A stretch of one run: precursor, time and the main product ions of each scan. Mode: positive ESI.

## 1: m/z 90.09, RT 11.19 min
strong (>30%): 72.081 90.091
medium (5-30%): 70.065
weak (<5%): 57.057

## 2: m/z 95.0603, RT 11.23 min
strong (>30%): 53.998 54.034 95.060
medium (5-30%): 68.050
weak (<5%): 81.909

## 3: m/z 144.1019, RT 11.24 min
strong (>30%): 58.065 59.073 144.101
weak (<5%): 102.954

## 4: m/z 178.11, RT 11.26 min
strong (>30%): 178.108
medium (5-30%): 60.081 73.028 102.091 132.103
weak (<5%): 53.039 58.065

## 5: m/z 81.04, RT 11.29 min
strong (>30%): 53.998 54.034
weak (<5%): 54.958

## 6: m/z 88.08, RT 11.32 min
strong (>30%): 70.065
medium (5-30%): 71.049
weak (<5%): 53.039

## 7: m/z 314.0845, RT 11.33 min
strong (>30%): 268.051 314.083
medium (5-30%): 73.977 98.992 200.840 226.069 245.036 252.082 296.077

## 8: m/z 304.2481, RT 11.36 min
strong (>30%): 69.070 111.116
medium (5-30%): 55.054 199.168
weak (<5%): 53.002 71.049 83.085 84.081 172.079

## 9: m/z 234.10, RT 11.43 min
strong (>30%): 62.929 187.882 210.899
medium (5-30%): 84.044 144.993
weak (<5%): 130.050 160.883 169.874 198.077 205.068

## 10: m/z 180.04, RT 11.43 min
strong (>30%): 56.965
medium (5-30%): 97.991 105.033 116.002 138.066
weak (<5%): 56.050

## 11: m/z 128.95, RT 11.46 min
strong (>30%): 84.081
medium (5-30%): 56.050
weak (<5%): 83.060 111.092

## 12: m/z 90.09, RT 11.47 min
strong (>30%): 72.081 90.091
medium (5-30%): 70.065
weak (<5%): 57.058 73.084

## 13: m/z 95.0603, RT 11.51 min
strong (>30%): 53.998 54.034 95.060
medium (5-30%): 68.050
weak (<5%): 85.089

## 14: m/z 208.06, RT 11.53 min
strong (>30%): 119.016
medium (5-30%): 69.033 73.011 91.021 191.036
weak (<5%): 62.990 89.060 162.057 190.054 208.061

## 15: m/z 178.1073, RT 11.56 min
strong (>30%): 178.108
medium (5-30%): 58.065 59.073 60.081 73.028 102.091 119.034 132.101
weak (<5%): 135.923

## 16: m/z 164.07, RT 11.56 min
strong (>30%): 100.024 118.035
medium (5-30%): 123.040
weak (<5%): 61.011 80.049 82.014 119.015 141.051 147.048 164.071

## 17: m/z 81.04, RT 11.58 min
strong (>30%): 53.998 54.034
weak (<5%): 50.969

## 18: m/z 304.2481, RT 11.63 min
strong (>30%): 69.070 111.116
medium (5-30%): 53.002 55.054 199.168
weak (<5%): 57.070 71.049 83.086 84.044

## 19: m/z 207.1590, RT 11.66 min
strong (>30%): 57.070 89.060
medium (5-30%): 55.055 83.061 101.096 124.087 133.086 151.096
weak (<5%): 53.003 165.115

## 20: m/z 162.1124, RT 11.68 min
strong (>30%): 85.065 116.107 162.112
medium (5-30%): 57.070 60.081 67.055 98.096 103.039
weak (<5%): 71.049 85.028

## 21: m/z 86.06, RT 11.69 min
strong (>30%): 57.034 69.045 86.060

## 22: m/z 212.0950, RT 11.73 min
strong (>30%): 212.096
medium (5-30%): 58.065 72.081 90.091 123.011
weak (<5%): 53.002 59.049 70.065 88.075 168.068

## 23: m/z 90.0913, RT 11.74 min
strong (>30%): 72.081 90.091
medium (5-30%): 70.065
weak (<5%): 57.057 73.085

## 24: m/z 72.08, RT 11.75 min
strong (>30%): 55.055 72.081
medium (5-30%): 57.057
weak (<5%): 53.659 56.050 58.804

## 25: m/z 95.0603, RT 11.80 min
strong (>30%): 53.998 54.034 95.060
medium (5-30%): 68.050

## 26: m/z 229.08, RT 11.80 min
strong (>30%): 70.065
medium (5-30%): 132.065
weak (<5%): 68.050 86.060 229.081

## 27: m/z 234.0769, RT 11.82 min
strong (>30%): 62.929 144.993 187.883 210.899 234.077
medium (5-30%): 112.073
weak (<5%): 142.075 169.874 197.879 217.108

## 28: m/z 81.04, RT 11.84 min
strong (>30%): 54.034
medium (5-30%): 53.998
weak (<5%): 53.902 67.959

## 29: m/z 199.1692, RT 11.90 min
strong (>30%): 69.070 111.116
medium (5-30%): 53.002 55.055
weak (<5%): 74.096 83.086 84.080 89.060 158.153 181.071

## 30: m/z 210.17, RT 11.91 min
strong (>30%): 59.049 128.953
medium (5-30%): 117.090 150.053 168.076 193.145
weak (<5%): 149.128 163.946

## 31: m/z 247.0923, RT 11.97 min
strong (>30%): 84.045 130.050
medium (5-30%): 56.050 73.028 100.039 101.023 118.049 138.056 206.073 212.055

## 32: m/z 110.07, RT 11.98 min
strong (>30%): 83.061 93.044 110.072
medium (5-30%): 56.050

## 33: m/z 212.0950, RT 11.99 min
strong (>30%): 212.096
medium (5-30%): 58.065 72.081 90.091 123.011
weak (<5%): 53.002 59.049 70.065 88.076 168.068

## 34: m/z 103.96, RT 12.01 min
strong (>30%): 58.066
medium (5-30%): 57.034 62.982 86.060

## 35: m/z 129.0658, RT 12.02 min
strong (>30%): 83.061
medium (5-30%): 56.050 129.065
weak (<5%): 84.081 90.055 110.072 114.055 114.067 121.967

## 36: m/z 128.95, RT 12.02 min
strong (>30%): 83.061
medium (5-30%): 56.050
weak (<5%): 128.953

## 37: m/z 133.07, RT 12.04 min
strong (>30%): 90.055 91.058
medium (5-30%): 64.927 73.010 88.021 109.949 115.069
weak (<5%): 87.075 88.058 105.001

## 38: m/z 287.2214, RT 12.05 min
strong (>30%): 69.070 111.116
medium (5-30%): 53.003 55.055

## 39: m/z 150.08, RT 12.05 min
strong (>30%): 150.077
medium (5-30%): 73.028 88.056 105.001 133.032
weak (<5%): 54.913

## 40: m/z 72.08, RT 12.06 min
strong (>30%): 55.055 72.081
medium (5-30%): 57.058
weak (<5%): 53.196 56.050

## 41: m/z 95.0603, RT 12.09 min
strong (>30%): 53.998 54.034 95.060
medium (5-30%): 68.050
weak (<5%): 80.880

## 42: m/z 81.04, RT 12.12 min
strong (>30%): 54.034
medium (5-30%): 53.998
weak (<5%): 63.978

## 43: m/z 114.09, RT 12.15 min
strong (>30%): 86.071 114.091
medium (5-30%): 104.081
weak (<5%): 100.994

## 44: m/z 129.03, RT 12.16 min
strong (>30%): 83.061
medium (5-30%): 56.050

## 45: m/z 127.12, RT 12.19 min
strong (>30%): 84.081
medium (5-30%): 58.065 127.123
weak (<5%): 92.048

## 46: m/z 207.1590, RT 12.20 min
strong (>30%): 57.070 89.060
medium (5-30%): 55.055 101.096 124.087 133.086 151.096 161.071
weak (<5%): 64.951

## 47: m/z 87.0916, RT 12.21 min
strong (>30%): 70.065
medium (5-30%): 53.039 87.092
weak (<5%): 58.065

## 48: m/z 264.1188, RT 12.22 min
strong (>30%): 90.055 132.077 264.120
medium (5-30%): 73.028
weak (<5%): 57.034 87.055 174.088

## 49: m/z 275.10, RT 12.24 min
strong (>30%): 144.993 234.077
medium (5-30%): 112.073 128.953

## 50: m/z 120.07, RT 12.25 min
strong (>30%): 56.050 74.060
medium (5-30%): 102.055
weak (<5%): 84.044

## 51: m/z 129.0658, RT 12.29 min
strong (>30%): 83.061
medium (5-30%): 56.050 129.065

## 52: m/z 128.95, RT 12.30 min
strong (>30%): 83.061
medium (5-30%): 56.050

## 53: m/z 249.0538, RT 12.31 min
strong (>30%): 58.995 100.021 203.050
medium (5-30%): 116.016 128.953 144.013 146.027 162.022
weak (<5%): 86.989 249.057

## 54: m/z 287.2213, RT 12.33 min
strong (>30%): 69.070 111.116
medium (5-30%): 53.003 55.055

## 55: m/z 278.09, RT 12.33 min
strong (>30%): 218.063 278.086
medium (5-30%): 180.102
weak (<5%): 79.105 84.081

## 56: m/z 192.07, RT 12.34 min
strong (>30%): 146.060
medium (5-30%): 91.054 117.057 118.066 119.049
weak (<5%): 65.039 128.049 132.010 147.063

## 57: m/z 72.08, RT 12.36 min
strong (>30%): 55.055 72.081
medium (5-30%): 57.058
weak (<5%): 53.039 56.050 59.581

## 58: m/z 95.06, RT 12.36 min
strong (>30%): 53.998 54.034 95.060
medium (5-30%): 68.050

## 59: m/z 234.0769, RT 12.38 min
strong (>30%): 144.993 234.077
medium (5-30%): 112.074 187.883 217.108
weak (<5%): 83.049 113.099 193.008 210.900

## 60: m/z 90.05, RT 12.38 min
strong (>30%): 72.081
medium (5-30%): 70.065
weak (<5%): 56.050 57.057

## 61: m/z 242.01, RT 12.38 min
strong (>30%): 74.006 78.967 90.967 120.011 152.968
medium (5-30%): 106.963 124.974 134.958 196.010 224.990

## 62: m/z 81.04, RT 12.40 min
strong (>30%): 54.034
medium (5-30%): 53.998
weak (<5%): 65.913

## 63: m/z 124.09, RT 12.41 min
strong (>30%): 124.086
medium (5-30%): 56.050 82.945 83.061 93.041

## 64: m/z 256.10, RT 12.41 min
strong (>30%): 165.065 208.084 238.092 256.104
medium (5-30%): 90.052 178.072 179.082 195.074 225.230 239.138

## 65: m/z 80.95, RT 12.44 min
strong (>30%): 53.998 54.034
medium (5-30%): 80.948

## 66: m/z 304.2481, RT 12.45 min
strong (>30%): 69.070 111.117
medium (5-30%): 53.003 55.055 199.170
weak (<5%): 71.049 83.086

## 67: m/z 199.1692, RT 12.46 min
strong (>30%): 69.070 111.116
medium (5-30%): 53.003 55.055
weak (<5%): 57.070 80.948 83.086 84.081 125.108 158.153

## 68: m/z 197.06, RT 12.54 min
strong (>30%): 80.948 110.072 151.050
medium (5-30%): 83.060 156.076

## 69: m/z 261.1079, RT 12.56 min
strong (>30%): 83.060 129.065 261.108
medium (5-30%): 56.050 68.050 84.044 86.060 132.065 243.097
weak (<5%): 73.996

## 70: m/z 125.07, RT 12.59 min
strong (>30%): 96.068 97.076 125.070
medium (5-30%): 95.060

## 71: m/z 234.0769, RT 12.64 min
strong (>30%): 144.993 234.077
medium (5-30%): 62.929 91.054 112.073 137.059 155.071 187.883 210.900 217.108

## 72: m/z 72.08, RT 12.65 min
strong (>30%): 55.055 72.081
medium (5-30%): 57.057
weak (<5%): 56.050

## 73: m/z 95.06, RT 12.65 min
strong (>30%): 53.998 54.034 95.060
medium (5-30%): 68.050

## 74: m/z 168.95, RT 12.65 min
strong (>30%): 128.953
medium (5-30%): 62.982 121.132 123.055 125.108 163.844

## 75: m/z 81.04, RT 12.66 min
strong (>30%): 53.998 54.034

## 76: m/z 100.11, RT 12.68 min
strong (>30%): 55.055 72.081 83.085 100.113
medium (5-30%): 83.048

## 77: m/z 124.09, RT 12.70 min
strong (>30%): 124.087
medium (5-30%): 83.061
weak (<5%): 80.050

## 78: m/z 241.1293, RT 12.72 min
strong (>30%): 110.072 156.078
medium (5-30%): 69.033 83.061 86.060 93.044 95.060 142.948 224.102
weak (<5%): 170.093

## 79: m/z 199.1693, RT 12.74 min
strong (>30%): 69.070 111.116
medium (5-30%): 53.003 55.054
weak (<5%): 71.049 74.097 83.086 84.081 125.108 158.153

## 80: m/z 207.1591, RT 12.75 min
strong (>30%): 57.070 89.059
medium (5-30%): 55.055 101.096 133.086 151.098
weak (<5%): 89.939 107.070 165.113 179.962

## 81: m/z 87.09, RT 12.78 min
strong (>30%): 70.065
medium (5-30%): 53.039 58.065 87.092

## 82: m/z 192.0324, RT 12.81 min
strong (>30%): 58.995 100.021 146.027
medium (5-30%): 86.990 88.039 105.001 192.032
weak (<5%): 104.051 156.165 181.903

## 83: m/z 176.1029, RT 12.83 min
strong (>30%): 70.065 71.049 88.039 130.098 159.076 176.103
medium (5-30%): 60.056 74.023 113.071 134.045

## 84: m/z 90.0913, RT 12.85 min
strong (>30%): 72.081 90.091
medium (5-30%): 70.065
weak (<5%): 56.050 57.058 73.084

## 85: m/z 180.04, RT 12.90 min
strong (>30%): 56.965
medium (5-30%): 85.029 97.991 105.033 116.002 162.077
weak (<5%): 53.039 63.920 69.033 139.017

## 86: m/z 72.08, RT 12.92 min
strong (>30%): 55.055 72.081
medium (5-30%): 57.058
weak (<5%): 53.039 56.050

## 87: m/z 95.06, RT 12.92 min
strong (>30%): 53.998 54.034 95.060
medium (5-30%): 68.050

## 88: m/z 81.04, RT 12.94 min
strong (>30%): 54.034
medium (5-30%): 53.998
weak (<5%): 50.918 67.029

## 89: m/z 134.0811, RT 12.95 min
strong (>30%): 55.018 56.050 70.065 98.060
medium (5-30%): 72.081 116.071
weak (<5%): 53.025 62.919 87.980 90.928

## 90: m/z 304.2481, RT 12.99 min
strong (>30%): 69.070 111.116
medium (5-30%): 53.002 55.054 199.168
weak (<5%): 71.049 83.085

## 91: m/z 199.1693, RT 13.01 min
strong (>30%): 69.070 111.116
medium (5-30%): 53.003 55.054 84.080
weak (<5%): 57.070 71.049 74.900 83.086 158.155

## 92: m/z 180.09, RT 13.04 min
strong (>30%): 56.965
medium (5-30%): 85.029 97.991 105.033 116.002 162.077
weak (<5%): 53.039 69.033 97.028 127.038

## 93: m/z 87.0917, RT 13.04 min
strong (>30%): 70.065
medium (5-30%): 53.039 87.092
weak (<5%): 51.927 58.065

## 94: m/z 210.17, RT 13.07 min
strong (>30%): 59.049 128.954
medium (5-30%): 62.982 117.092 193.145
weak (<5%): 75.090 150.065 168.078

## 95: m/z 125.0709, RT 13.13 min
strong (>30%): 96.068 97.076 125.071
medium (5-30%): 84.044 95.061

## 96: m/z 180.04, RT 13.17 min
strong (>30%): 56.965
medium (5-30%): 97.991 105.033 116.002 162.077
weak (<5%): 69.033 85.029 110.061 144.065 163.030

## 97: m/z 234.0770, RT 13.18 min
strong (>30%): 62.929 187.882 210.899
medium (5-30%): 144.992 217.108 234.077
weak (<5%): 85.924 112.073 219.827

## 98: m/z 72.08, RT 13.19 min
strong (>30%): 55.055 72.081
medium (5-30%): 57.058
weak (<5%): 56.050

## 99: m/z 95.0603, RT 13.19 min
strong (>30%): 53.998 54.034 95.060
medium (5-30%): 68.050

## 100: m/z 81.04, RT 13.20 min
strong (>30%): 54.034
medium (5-30%): 53.998

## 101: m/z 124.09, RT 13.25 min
strong (>30%): 83.061 124.087
medium (5-30%): 54.929 96.044

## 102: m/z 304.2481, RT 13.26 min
strong (>30%): 69.070 111.117
medium (5-30%): 53.003 55.055 175.083 199.168 203.223 212.095
weak (<5%): 74.096 128.954

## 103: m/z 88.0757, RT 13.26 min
strong (>30%): 70.065 88.075
weak (<5%): 68.949 71.049 71.068

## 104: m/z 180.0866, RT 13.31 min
strong (>30%): 56.965
medium (5-30%): 97.991 105.033 116.002
weak (<5%): 90.102 92.974 116.028 134.012

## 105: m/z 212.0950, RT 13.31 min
strong (>30%): 212.096
medium (5-30%): 58.065 72.081 90.091 123.011 168.068
weak (<5%): 53.002 59.049 70.065 88.075

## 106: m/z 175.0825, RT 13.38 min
strong (>30%): 60.056 87.056 175.083
medium (5-30%): 70.029 74.024 98.024 99.007 112.051 116.035 158.056

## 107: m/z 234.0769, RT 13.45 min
strong (>30%): 62.929 187.883 210.899
medium (5-30%): 144.992 217.108 234.078
weak (<5%): 109.920 112.073 155.071 169.872

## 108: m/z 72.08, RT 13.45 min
strong (>30%): 55.055 72.081
medium (5-30%): 57.058
weak (<5%): 53.039 56.050 65.964

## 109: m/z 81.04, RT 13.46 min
strong (>30%): 54.034
medium (5-30%): 53.998
weak (<5%): 50.902

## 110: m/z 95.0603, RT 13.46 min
strong (>30%): 53.998 54.034 95.060
medium (5-30%): 68.050
weak (<5%): 60.047

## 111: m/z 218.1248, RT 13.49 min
strong (>30%): 70.065 175.118
medium (5-30%): 60.056 112.086 116.071 201.099 218.125
weak (<5%): 72.081 129.068 162.840

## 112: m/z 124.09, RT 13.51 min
strong (>30%): 124.087
medium (5-30%): 83.060 93.938 115.868

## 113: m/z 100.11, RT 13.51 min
strong (>30%): 55.054 83.085 100.112
medium (5-30%): 72.080 85.923

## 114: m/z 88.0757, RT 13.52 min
strong (>30%): 70.065 88.076
weak (<5%): 71.049 71.068

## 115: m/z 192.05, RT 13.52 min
strong (>30%): 82.029 84.044
medium (5-30%): 56.050 80.043 102.055 110.023 128.034 130.050 156.028 174.040

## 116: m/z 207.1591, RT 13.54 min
strong (>30%): 89.059
medium (5-30%): 55.054 57.070 83.061 83.086 101.096 124.087 133.086 151.096 165.115

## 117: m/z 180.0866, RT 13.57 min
strong (>30%): 56.965
medium (5-30%): 105.033 116.002 162.077
weak (<5%): 69.033 97.028 97.991 119.013 144.065 152.064

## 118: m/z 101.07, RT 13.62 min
strong (>30%): 59.061
medium (5-30%): 60.045
weak (<5%): 83.061 87.004 101.070

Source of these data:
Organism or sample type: Homo sapiens
Instrument: Q Exactive
Sample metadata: material: urine; clinical group: resistant hypertension patients; extract: chloroform/methanol/water (1:3:1); smoking: NonSmoker; method: pHILIC, Q Exactive, positive mode MS/MS
Title: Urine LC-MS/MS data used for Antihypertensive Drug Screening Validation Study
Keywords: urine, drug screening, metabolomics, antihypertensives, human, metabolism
